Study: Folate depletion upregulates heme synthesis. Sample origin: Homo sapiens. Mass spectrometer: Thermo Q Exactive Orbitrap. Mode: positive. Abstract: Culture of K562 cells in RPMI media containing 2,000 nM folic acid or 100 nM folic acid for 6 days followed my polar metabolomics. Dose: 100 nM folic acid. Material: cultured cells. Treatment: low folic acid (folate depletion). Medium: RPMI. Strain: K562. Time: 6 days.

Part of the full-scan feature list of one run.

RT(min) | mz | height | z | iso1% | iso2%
10.69 | 285.024 | 1.2e5 | - | - | -
10.69 | 328.064 | 1.0e5 | - | - | -
10.69 | 328.114 | 1.0e5 | - | - | -
10.69 | 290.146 | 1.0e5 | - | - | -
10.69 | 205.046 | 9.7e4 | - | - | -
10.69 | 315.083 | 9.6e4 | - | - | -
10.69 | 448.109 | 9.5e4 | - | - | -
10.69 | 332.061 | 9.4e4 | - | - | -
10.72 | 335.074 | 7.9e5 | - | - | -
10.72 | 372.104 | 7.0e5 | 1 | 17 | -
10.72 | 196.082 | 4.8e5 | - | - | -
10.72 | 712.150 | 2.1e5 | - | - | -
10.72 | 766.700 | 2.0e5 | - | - | -
10.72 | 357.056 | 1.9e5 | - | - | -
10.72 | 142.948 | 1.9e5 | - | - | -
10.72 | 176.962 | 1.8e5 | - | - | -
10.72 | 254.087 | 1.5e5 | - | - | -
10.72 | 257.077 | 1.4e5 | - | - | -
10.72 | 706.513 | 1.3e5 | - | - | -
10.72 | 712.223 | 1.3e5 | - | - | -
10.72 | 233.114 | 1.2e5 | - | - | -
10.72 | 198.040 | 9.8e4 | - | - | -
10.76 | 248.088 | 2.7e5 | - | - | -
10.76 | 226.180 | 1.8e5 | - | - | -
10.76 | 307.006 | 1.1e5 | - | - | -
10.76 | 273.072 | 1.1e5 | - | - | -
10.79 | 228.050 | 1.1e6 | - | - | -
10.79 | 367.027 | 6.3e5 | - | - | -
10.79 | 136.061 | 6.2e5 | - | - | -
10.79 | 618.074 | 6.2e5 | - | - | -
10.79 | 303.082 | 4.3e5 | - | - | -
10.79 | 273.037 | 4.3e5 | - | - | -
10.79 | 195.038 | 3.4e5 | - | - | -
10.79 | 618.325 | 2.9e5 | - | - | -
10.79 | 706.370 | 2.7e5 | - | - | -
10.79 | 392.094 | 2.2e5 | - | - | -
10.79 | 336.104 | 2.2e5 | - | - | -
10.79 | 613.159 | 1.9e5 | - | - | -
10.79 | 705.797 | 1.8e5 | - | - | -
10.79 | 383.001 | 1.7e5 | - | - | -
